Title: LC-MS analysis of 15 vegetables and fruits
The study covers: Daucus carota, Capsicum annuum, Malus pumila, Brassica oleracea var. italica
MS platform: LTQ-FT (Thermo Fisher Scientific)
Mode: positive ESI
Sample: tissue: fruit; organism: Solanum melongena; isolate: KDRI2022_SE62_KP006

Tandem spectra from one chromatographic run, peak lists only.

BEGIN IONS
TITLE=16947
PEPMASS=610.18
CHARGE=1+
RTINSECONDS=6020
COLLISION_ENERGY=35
370.89 46
355.01 999
281.10 107
266.97 195
221.05 51
END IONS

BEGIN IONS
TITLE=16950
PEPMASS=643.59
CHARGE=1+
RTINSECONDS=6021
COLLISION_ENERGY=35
626.50 104
625.46 569
615.46 45
543.40 82
529.46 42
517.37 88
354.91 50
351.23 74
349.14 319
347.23 86
336.35 208
335.40 999
333.40 93
331.34 42
317.20 73
308.29 124
END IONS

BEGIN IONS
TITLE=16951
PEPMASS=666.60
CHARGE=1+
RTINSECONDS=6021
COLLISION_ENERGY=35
650.59 69
649.58 999
648.77 141
636.48 77
635.38 212
631.24 180
609.52 68
607.37 120
584.52 74
579.48 142
550.54 79
537.65 103
494.43 69
491.57 85
473.59 80
457.13 86
449.90 71
415.42 95
407.02 74
406.20 77
389.26 232
387.66 92
383.61 71
371.21 95
312.30 80
293.30 141
292.14 68
287.28 114
END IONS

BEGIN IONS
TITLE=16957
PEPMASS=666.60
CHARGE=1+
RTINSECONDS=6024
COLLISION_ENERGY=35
657.73 111
649.52 237
648.54 999
635.02 643
631.25 390
620.35 116
610.35 174
603.38 231
599.19 244
592.39 215
585.24 428
572.36 108
566.13 217
503.26 156
463.75 105
402.32 150
393.25 109
382.10 124
355.46 143
335.46 162
311.43 310
309.38 199
307.15 141
305.42 184
295.25 286
293.21 726
291.04 136
275.18 285
END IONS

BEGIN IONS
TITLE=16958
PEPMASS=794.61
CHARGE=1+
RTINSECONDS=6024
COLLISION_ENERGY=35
776.16 81
733.24 999
715.49 160
467.25 290
449.29 63
341.31 214
END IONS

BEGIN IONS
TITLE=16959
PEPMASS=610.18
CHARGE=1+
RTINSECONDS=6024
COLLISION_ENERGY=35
592.36 44
591.36 88
371.03 55
355.02 999
281.01 85
267.01 193
221.11 51
END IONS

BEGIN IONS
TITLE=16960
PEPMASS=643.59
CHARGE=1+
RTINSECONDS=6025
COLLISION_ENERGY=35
641.49 96
626.54 94
625.38 670
574.54 47
543.33 70
529.46 54
519.23 51
517.39 74
471.21 45
351.09 52
349.11 150
336.46 188
335.37 999
331.12 92
317.22 40
308.32 84
END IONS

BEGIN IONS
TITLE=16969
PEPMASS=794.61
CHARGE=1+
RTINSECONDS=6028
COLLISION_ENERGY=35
776.35 79
733.24 999
715.34 178
467.29 298
449.26 67
341.27 231
END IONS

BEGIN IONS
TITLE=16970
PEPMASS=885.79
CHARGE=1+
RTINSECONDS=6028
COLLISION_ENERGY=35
867.65 259
841.49 108
830.18 63
814.72 44
802.68 49
781.20 55
777.78 58
760.74 46
733.78 43
679.64 158
657.55 58
643.24 72
642.24 133
633.93 124
626.59 114
625.39 687
592.64 69
575.45 51
414.05 103
392.25 47
391.07 378
389.11 69
374.21 290
373.24 999
372.51 183
371.29 97
293.99 65
END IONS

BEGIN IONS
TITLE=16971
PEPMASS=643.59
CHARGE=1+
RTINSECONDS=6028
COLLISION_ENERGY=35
641.47 96
626.33 45
625.43 602
543.34 76
517.30 89
515.53 89
503.33 167
364.98 52
349.37 109
336.46 217
335.38 999
333.28 47
331.13 65
308.54 77
END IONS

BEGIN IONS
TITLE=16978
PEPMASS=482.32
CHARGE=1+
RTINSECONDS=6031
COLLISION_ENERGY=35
465.34 165
464.16 999
451.14 54
420.85 58
341.31 847
END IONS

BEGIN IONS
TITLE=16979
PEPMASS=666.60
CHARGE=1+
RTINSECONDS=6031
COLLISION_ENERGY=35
650.59 109
649.52 999
642.81 64
639.58 80
635.33 95
632.11 122
631.46 81
625.61 73
618.38 85
593.17 89
535.06 110
506.50 99
467.39 68
417.34 216
415.27 203
406.87 72
389.27 519
387.32 98
371.25 111
337.04 75
330.83 105
327.39 61
326.27 114
312.33 106
311.17 117
298.95 67
293.20 104
218.98 115
END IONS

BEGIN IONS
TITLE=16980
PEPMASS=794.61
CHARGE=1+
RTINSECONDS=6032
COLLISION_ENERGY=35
776.22 85
733.22 999
715.35 180
467.24 285
449.28 67
341.32 204
END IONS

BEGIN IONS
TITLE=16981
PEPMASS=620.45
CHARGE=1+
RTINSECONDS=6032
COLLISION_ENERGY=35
620.73 325
603.32 454
602.27 999
600.76 210
588.41 166
576.27 325
574.19 182
565.12 181
561.34 479
546.49 148
532.41 258
510.45 162
506.48 165
501.27 146
500.17 317
476.38 177
475.16 144
463.33 202
454.51 146
436.37 212
397.43 197
396.41 140
376.17 203
375.26 163
324.00 146
321.23 164
307.36 154
275.49 168
END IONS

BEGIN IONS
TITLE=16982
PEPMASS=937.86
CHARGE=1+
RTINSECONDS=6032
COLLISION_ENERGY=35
937.80 84
919.38 74
685.54 208
643.48 40
457.96 52
435.11 161
433.32 106
431.05 334
417.07 999
END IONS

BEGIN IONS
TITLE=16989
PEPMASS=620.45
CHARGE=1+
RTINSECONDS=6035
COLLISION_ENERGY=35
620.48 147
604.23 87
603.44 217
602.63 999
601.89 727
592.28 88
589.21 76
585.52 102
584.56 291
571.55 188
567.70 114
561.37 135
531.56 68
522.46 170
520.99 170
510.38 131
465.11 70
450.56 151
437.14 107
430.11 81
401.25 96
309.71 89
307.99 92
290.94 102
277.16 70
259.27 69
239.34 90
207.15 86
END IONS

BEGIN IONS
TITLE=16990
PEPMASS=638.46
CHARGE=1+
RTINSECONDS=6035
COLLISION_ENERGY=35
621.31 330
620.51 999
619.42 201
607.30 100
603.30 916
602.65 250
597.19 158
593.17 152
592.34 169
589.25 253
585.28 291
575.22 195
571.42 132
570.65 101
517.30 89
502.75 152
455.40 120
430.39 142
385.26 102
333.31 136
311.10 416
309.10 347
295.27 552
293.05 811
291.11 106
279.16 91
277.34 209
275.24 268
END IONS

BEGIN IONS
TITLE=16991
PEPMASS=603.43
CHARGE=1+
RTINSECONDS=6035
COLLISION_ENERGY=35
586.43 48
585.32 899
567.41 112
549.42 103
504.02 46
469.33 73
423.23 48
415.53 65
413.78 70
401.46 60
295.29 43
293.23 999
291.19 91
289.25 43
277.02 49
275.25 233
255.01 49
219.21 52
END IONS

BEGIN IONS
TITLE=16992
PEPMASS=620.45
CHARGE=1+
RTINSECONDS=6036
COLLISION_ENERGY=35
605.35 266
604.51 999
594.54 173
590.63 62
587.42 329
586.58 384
576.33 74
573.28 75
569.50 388
568.66 147
567.69 49
563.43 87
562.38 189
548.42 89
522.36 93
502.41 110
482.41 54
450.40 55
382.05 163
381.26 58
355.51 68
317.23 50
294.98 272
293.35 84
277.27 81
275.36 94
264.24 52
262.33 56
END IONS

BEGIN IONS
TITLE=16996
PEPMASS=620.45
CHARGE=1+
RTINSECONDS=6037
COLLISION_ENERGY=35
620.53 185
603.19 145
602.41 999
588.66 55
585.37 117
584.72 170
578.60 123
574.03 58
564.83 41
562.41 41
561.35 94
549.25 95
532.42 45
488.56 58
418.36 43
341.15 45
338.01 50
327.14 46
326.07 71
310.27 102
308.11 73
293.19 236
292.48 76
265.18 44
233.12 47
204.91 43
189.05 70
END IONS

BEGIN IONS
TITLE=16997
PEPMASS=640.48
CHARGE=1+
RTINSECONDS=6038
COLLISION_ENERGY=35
623.40 74
622.44 572
621.47 999
612.42 153
611.48 335
608.25 94
598.45 260
597.84 87
594.62 463
591.47 55
429.89 79
407.88 96
406.97 311
390.27 263
389.31 442
388.60 200
387.04 70
372.39 59
371.33 166
370.48 129
369.30 84
335.36 73
333.35 410
294.78 55
293.30 50
282.19 360
249.33 59
204.84 68
END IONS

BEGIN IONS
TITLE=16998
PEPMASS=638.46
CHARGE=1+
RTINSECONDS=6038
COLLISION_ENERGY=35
621.67 73
620.72 873
619.47 98
610.08 70
607.23 283
603.15 999
589.46 154
588.76 174
585.43 316
571.65 80
569.86 90
553.69 63
536.94 67
489.25 92
483.88 52
413.57 50
382.45 53
311.03 183
309.07 244
297.36 68
296.21 56
295.06 648
294.26 114
293.27 233
291.19 230
279.15 165
277.16 777
275.37 70
END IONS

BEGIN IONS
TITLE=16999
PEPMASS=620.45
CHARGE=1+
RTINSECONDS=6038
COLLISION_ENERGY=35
605.39 611
604.40 999
591.34 274
587.28 277
586.48 209
585.46 96
573.23 69
569.37 167
568.51 212
563.47 78
562.60 114
555.46 99
551.33 80
514.38 106
491.67 97
475.45 77
459.58 78
430.44 74
429.49 89
421.35 77
384.50 99
376.52 76
370.17 70
355.73 76
295.24 247
293.27 105
277.30 185
275.18 161
END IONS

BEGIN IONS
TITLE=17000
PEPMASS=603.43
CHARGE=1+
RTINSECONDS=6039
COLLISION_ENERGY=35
585.40 999
584.79 121
575.06 46
567.41 187
559.52 41
557.50 60
547.56 52
529.52 52
506.40 46
503.49 48
487.39 57
433.68 117
431.08 66
412.44 47
397.41 59
367.37 51
309.23 53
307.27 111
295.05 62
293.29 781
291.30 213
277.24 110
275.17 205
257.19 103
255.19 72
196.97 44
END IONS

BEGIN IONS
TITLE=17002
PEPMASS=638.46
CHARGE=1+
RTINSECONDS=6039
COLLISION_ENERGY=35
621.22 574
620.57 391
619.72 263
611.57 55
607.19 164
603.32 999
602.66 139
593.33 54
589.52 297
588.61 73
585.61 287
585.00 183
571.29 100
473.46 46
468.52 62
455.45 78
387.43 84
310.90 90
309.18 297
307.26 54
295.26 564
293.17 243
291.11 79
279.30 126
277.24 291
276.20 57
275.28 143
194.93 41
END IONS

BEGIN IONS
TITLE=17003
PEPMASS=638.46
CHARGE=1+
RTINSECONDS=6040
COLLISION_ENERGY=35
623.36 112
622.44 999
621.45 991
612.44 292
611.48 472
608.31 120
598.43 438
594.72 391
568.36 82
555.47 88
517.32 87
407.71 100
406.94 286
390.34 220
389.15 774
387.41 168
373.16 80
372.28 160
371.26 295
370.51 106
369.26 188
335.48 93
334.26 83
333.43 322
328.19 82
293.27 120
282.30 435
249.22 81
END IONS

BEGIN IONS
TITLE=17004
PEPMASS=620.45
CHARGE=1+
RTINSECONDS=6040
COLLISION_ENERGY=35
605.41 669
604.42 657
594.36 69
590.88 182
587.24 999
586.44 276
577.50 98
576.27 97
573.33 179
569.47 236
563.60 119
555.03 136
550.98 169
546.77 71
545.53 211
492.95 95
464.53 79
432.18 81
389.43 75
381.22 90
355.40 202
330.27 147
309.99 85
297.21 75
295.20 490
293.31 186
277.14 69
227.75 81
END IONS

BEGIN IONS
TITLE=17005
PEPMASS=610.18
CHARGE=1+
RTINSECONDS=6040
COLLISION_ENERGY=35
593.53 57
592.38 60
577.97 48
371.92 50
355.95 999
355.05 809
282.11 79
281.02 95
267.95 128
266.97 203
221.05 54
END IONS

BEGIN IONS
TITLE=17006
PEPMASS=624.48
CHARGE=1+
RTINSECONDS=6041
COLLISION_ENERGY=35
607.51 326
606.53 999
605.65 378
593.31 389
592.23 96
589.21 246
580.59 80
579.30 76
578.38 147
575.47 318
565.23 85
560.59 70
557.33 254
554.51 118
546.24 153
527.33 108
513.40 150
487.30 88
453.30 70
445.14 112
420.75 84
355.15 372
333.17 339
331.36 72
315.12 280
296.51 67
281.36 67
277.22 84
END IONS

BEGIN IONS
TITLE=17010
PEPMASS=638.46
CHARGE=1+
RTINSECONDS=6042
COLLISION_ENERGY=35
623.48 118
622.51 737
621.52 999
612.54 209
611.41 310
608.48 135
604.68 113
598.17 415
594.64 249
573.30 92
430.36 69
429.68 63
407.85 87
406.65 276
390.34 228
389.26 610
388.35 63
387.23 100
371.34 317
369.15 169
333.38 215
328.06 104
295.54 64
293.28 84
282.24 255
249.40 69
241.22 62
203.11 60
END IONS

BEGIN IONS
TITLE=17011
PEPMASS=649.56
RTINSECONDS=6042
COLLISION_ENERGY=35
632.58 123
631.38 550
613.60 50
603.57 70
593.32 240
592.56 80
586.12 128
575.48 999
434.44 46
369.26 279
368.10 40
367.38 206
351.34 80
313.19 56
263.23 108
245.23 140
END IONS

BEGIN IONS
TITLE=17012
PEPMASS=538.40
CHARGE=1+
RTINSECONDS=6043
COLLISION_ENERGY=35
521.21 40
520.39 211
507.17 60
489.15 41
300.32 88
299.31 174
283.21 54
282.25 564
281.27 999
END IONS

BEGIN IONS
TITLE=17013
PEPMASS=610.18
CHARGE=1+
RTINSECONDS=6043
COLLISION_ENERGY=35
593.46 94
592.30 65
577.91 49
371.97 54
371.06 46
356.13 999
355.05 838
282.15 83
281.05 66
268.06 134
266.94 261
221.00 56
END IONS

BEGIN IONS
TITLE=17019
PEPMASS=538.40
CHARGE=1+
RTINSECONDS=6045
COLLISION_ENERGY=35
520.51 184
507.25 49
359.03 63
300.32 66
299.25 239
283.41 73
282.31 464
281.30 999
END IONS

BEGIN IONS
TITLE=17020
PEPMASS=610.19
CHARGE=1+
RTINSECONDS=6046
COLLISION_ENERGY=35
591.40 74
370.97 58
355.04 999
281.08 87
266.96 180
221.03 46
END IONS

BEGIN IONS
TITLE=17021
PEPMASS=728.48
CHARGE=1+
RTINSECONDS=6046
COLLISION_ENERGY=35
711.31 149
710.48 605
709.49 999
696.61 99
693.34 200
692.43 153
691.37 120
685.42 131
679.34 169
675.28 125
661.42 147
660.41 92
653.76 92
640.07 162
579.49 148
548.84 204
511.70 194
468.37 114
455.29 91
431.08 135
427.21 91
414.61 93
408.93 136
391.21 159
387.06 288
379.24 93
349.18 117
277.21 203
END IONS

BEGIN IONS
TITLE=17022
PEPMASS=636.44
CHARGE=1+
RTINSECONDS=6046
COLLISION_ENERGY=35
618.11 124
601.27 999
600.54 60
587.21 351
569.23 144
295.12 313
293.25 311
291.22 44
277.19 213
275.22 341
END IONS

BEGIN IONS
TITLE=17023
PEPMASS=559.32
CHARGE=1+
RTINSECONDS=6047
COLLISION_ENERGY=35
542.43 310
541.28 999
540.30 681
527.52 278
523.34 359
513.43 308
512.31 137
509.43 776
507.88 114
505.31 145
487.80 231
475.11 172
470.37 146
441.73 124
435.30 223
433.22 183
432.43 138
431.34 149
427.21 156
423.35 174
409.35 209
386.46 223
385.39 167
337.24 199
303.07 116
294.98 115
245.36 117
230.12 156
END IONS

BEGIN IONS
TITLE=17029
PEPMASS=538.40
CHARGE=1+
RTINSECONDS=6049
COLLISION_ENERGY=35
520.59 228
519.40 56
507.34 100
359.04 104
300.31 56
299.30 199
283.31 129
282.30 655
281.26 999
END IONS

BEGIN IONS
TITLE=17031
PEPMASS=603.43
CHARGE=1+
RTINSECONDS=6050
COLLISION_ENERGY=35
585.36 999
567.29 121
557.20 49
549.37 60
543.36 60
531.35 50
499.32 41
431.36 93
309.29 54
295.07 45
293.20 170
291.17 604
277.15 55
END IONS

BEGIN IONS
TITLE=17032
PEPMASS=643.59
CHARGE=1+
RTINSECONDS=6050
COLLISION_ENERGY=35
626.36 104
625.42 999
597.52 54
517.38 48
351.16 71
349.17 55
336.37 346
335.37 822
333.26 105
308.55 93
END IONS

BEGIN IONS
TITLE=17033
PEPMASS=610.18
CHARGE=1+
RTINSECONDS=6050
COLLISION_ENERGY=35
591.32 82
370.96 54
355.04 999
281.07 93
267.09 220
221.01 65
END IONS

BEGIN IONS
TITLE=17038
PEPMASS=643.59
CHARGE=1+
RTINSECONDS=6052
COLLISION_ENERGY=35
626.63 88
625.41 993
607.37 58
569.25 44
543.25 50
517.42 72
515.45 48
349.07 51
336.38 177
335.33 999
333.25 107
308.45 40
END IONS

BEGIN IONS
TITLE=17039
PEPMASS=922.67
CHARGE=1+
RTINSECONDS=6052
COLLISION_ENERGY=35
905.25 999
861.35 54
315.04 64
END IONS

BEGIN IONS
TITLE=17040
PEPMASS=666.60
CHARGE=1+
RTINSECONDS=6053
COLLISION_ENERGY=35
650.45 185
649.43 999
636.37 117
635.54 147
618.58 203
617.42 94
607.17 150
604.54 95
599.93 86
597.02 122
546.41 90
534.93 156
525.47 109
417.35 80
389.24 123
345.26 105
342.62 94
341.02 88
337.30 167
312.23 147
310.92 103
305.18 89
296.23 130
294.25 439
293.35 252
278.24 100
276.25 98
275.16 129
END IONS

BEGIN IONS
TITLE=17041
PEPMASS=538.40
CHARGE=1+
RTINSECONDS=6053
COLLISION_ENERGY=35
523.89 42
522.38 52
521.56 491
520.45 153
508.56 50
507.87 109
505.33 43
503.83 110
495.47 75
490.11 45
479.28 44
437.13 54
430.17 135
427.02 67
367.21 131
359.97 69
325.04 57
323.08 59
301.32 89
299.98 432
283.36 401
282.23 999
281.32 794
270.91 40
256.86 62
217.00 40
209.30 65
END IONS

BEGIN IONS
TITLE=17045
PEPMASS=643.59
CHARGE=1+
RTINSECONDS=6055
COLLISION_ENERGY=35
626.45 92
625.44 999
607.38 52
555.45 42
543.46 42
519.47 48
517.41 113
515.38 72
513.36 45
505.57 68
351.23 73
349.15 67
336.42 183
335.35 786
333.23 156
331.27 49
308.31 64
END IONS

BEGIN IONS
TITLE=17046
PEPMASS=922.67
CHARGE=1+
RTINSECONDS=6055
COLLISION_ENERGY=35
905.22 999
END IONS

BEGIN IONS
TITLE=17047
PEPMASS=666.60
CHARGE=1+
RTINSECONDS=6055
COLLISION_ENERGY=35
650.60 91
649.52 999
640.01 62
639.37 113
631.49 167
618.31 70
611.26 74
599.50 88
597.44 107
595.55 62
592.59 68
579.39 95
509.21 82
477.26 91
419.31 71
417.13 118
415.24 117
389.37 163
385.23 59
372.10 63
321.27 109
311.35 158
307.08 82
294.22 196
293.11 165
278.51 75
277.23 120
276.02 60
END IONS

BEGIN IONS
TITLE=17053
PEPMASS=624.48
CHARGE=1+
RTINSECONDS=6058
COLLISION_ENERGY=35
607.36 693
606.25 775
596.53 102
590.51 106
589.07 194
588.44 154
580.93 183
574.81 83
573.29 90
560.76 84
553.28 124
551.32 85
547.10 99
524.35 85
515.44 622
502.87 83
494.11 119
488.91 89
487.39 121
408.82 120
372.11 211
371.34 117
355.03 338
333.14 999
331.24 297
317.23 263
315.32 402
279.28 150
END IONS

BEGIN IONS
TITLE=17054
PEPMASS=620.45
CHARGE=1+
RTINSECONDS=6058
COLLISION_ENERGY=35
603.30 160
602.55 560
601.93 342
589.50 117
588.56 40
586.26 44
585.29 999
584.42 275
576.35 235
571.34 44
567.73 64
566.58 63
561.55 48
560.38 51
549.49 57
534.45 45
492.31 54
481.58 63
432.44 95
350.01 41
315.36 42
293.09 353
291.29 109
275.22 130
END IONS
